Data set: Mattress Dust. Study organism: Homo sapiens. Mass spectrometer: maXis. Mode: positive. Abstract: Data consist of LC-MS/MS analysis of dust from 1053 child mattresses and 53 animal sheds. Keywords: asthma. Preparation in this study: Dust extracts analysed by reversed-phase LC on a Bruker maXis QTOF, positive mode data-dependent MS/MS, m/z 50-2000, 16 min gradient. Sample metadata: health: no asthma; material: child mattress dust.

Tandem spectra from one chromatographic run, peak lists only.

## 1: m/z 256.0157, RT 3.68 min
256.0164 ... 100 | 210.9814 ... 16 | 165.0197 ... 14 | 166.0280 ... 13 | 186.9806 ... 12 | 171.9738 ... 12 | 212.9815 ... 12 | 156.9579 ... 8 | 211.9801 ... 8 | 185.9896 ... 7 | 188.9794 ... 6 | 158.9765 ... 6 | 229.0012 ... 6 | 178.0173 ... 6 | 151.0170 ... 6 | 183.9701 ... 5 | 222.0425 ... 5 | 152.0195 ... 5 | 213.0479 ... 5 | 193.0368 ... 4

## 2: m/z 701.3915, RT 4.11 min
701.3936 ... 100

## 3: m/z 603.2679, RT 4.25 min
415.1638 ... 100 | 245.0687 ... 54 | 227.0601 ... 47 | 263.0801 ... 35 | 416.1649 ... 18 | 246.0724 ... 8 | 228.0597 ... 7 | 264.0820 ... 6

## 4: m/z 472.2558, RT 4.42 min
472.2550 ... 100 | 144.0738 ... 5 | 469.2319 ... 5

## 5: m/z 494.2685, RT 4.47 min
494.2679 ... 100 | 144.0774 ... 12 | 491.2637 ... 8 | 177.1121 ... 8 | 491.7581 ... 7 | 492.7657 ... 5

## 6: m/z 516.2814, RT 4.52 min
516.2808 ... 100 | 133.0848 ... 12 | 514.2704 ... 6 | 144.0759 ... 5 | 513.7729 ... 5

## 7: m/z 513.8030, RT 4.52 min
177.1130 ... 100 | 144.0783 ... 81 | 133.0857 ... 76 | 166.0926 ... 74 | 188.1019 ... 71

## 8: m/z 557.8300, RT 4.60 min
133.0871 ... 100 | 144.0763 ... 89 | 177.1119 ... 56

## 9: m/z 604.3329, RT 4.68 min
604.3348 ... 100 | 144.0761 ... 12 | 601.8253 ... 9 | 188.1048 ... 8 | 166.0874 ... 7

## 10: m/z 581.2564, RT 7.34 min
581.2560 ... 100 | 395.1649 ... 10 | 355.1393 ... 9 | 227.1270 ... 6 | 209.0826 ... 6 | 356.1426 ... 5 | 435.1988 ... 5

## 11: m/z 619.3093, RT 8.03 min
619.3082 ... 100 | 499.3582 ... 9 | 500.3609 ... 5 | 539.3627 ... 4

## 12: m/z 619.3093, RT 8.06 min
619.3092 ... 100 | 499.3602 ... 9

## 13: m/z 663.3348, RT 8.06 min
663.3354 ... 100 | 543.3788 ... 6 | 562.4027 ... 4 | 563.4000 ... 4

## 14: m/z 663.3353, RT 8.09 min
663.3337 ... 100 | 661.3863 ... 6 | 544.3791 ... 5

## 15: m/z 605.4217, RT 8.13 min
605.4227 ... 100 | 556.3663 ... 5

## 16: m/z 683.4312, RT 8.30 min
683.4327 ... 100

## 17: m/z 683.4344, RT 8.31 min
683.4326 ... 100

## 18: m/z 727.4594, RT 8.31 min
727.4580 ... 100

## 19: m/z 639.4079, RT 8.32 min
639.4058 ... 100 | 553.2850 ... 3

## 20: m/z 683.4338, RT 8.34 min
683.4329 ... 100

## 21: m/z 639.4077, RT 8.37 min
639.4076 ... 100 | 271.1512 ... 2

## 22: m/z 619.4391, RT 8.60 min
619.4381 ... 100

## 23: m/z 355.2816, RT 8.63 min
355.2813 ... 100 | 353.3516 ... 49

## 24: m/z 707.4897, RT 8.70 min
707.4888 ... 100

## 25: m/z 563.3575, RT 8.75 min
563.3573 ... 100 | 561.3986 ... 18 | 377.2182 ... 9 | 333.1932 ... 8 | 177.1135 ... 6 | 144.0736 ... 6 | 133.0855 ... 6

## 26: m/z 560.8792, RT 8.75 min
144.0763 ... 100 | 177.1137 ... 80 | 188.1043 ... 73 | 133.0843 ... 67 | 375.1963 ... 43 | 166.0878 ... 43 | 282.2846 ... 41 | 333.1837 ... 37 | 178.1201 ... 37 | 289.1646 ... 37

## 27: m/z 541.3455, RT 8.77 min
541.3430 ... 100 | 333.1880 ... 8 | 340.3208 ... 7 | 283.2657 ... 7 | 133.0842 ... 7 | 144.0784 ... 6 | 177.1137 ... 4 | 377.2161 ... 4 | 341.3177 ... 4 | 122.0652 ... 3 | 289.1641 ... 3 | 166.0882 ... 3

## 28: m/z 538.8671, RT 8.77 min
177.1127 ... 100 | 133.0857 ... 80 | 144.0772 ... 56 | 340.3218 ... 52 | 377.2128 ... 45 | 283.2612 ... 38 | 188.1031 ... 38 | 289.1571 ... 30 | 166.0899 ... 29 | 399.3072 ... 29 | 221.1354 ... 26 | 199.0966 ... 26 | 463.2483 ... 25 | 331.1768 ... 24 | 341.3251 ... 24 | 333.1840 ... 24 | 375.1994 ... 22

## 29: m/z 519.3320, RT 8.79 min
519.3298 ... 100 | 177.1123 ... 6 | 133.0854 ... 6 | 166.0872 ... 5 | 144.0753 ... 5 | 517.3678 ... 5 | 289.1599 ... 4 | 333.1935 ... 3 | 375.2069 ... 3 | 378.2208 ... 3 | 199.0952 ... 2 | 334.1880 ... 2 | 377.2154 ... 2 | 233.0705 ... 2 | 359.2144 ... 2

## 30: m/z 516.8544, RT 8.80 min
144.0753 ... 100 | 177.1107 ... 94 | 133.0869 ... 89 | 333.1864 ... 61 | 166.0890 ... 40 | 377.2152 ... 28 | 221.1335 ... 23 | 289.1553 ... 23 | 375.2169 ... 23
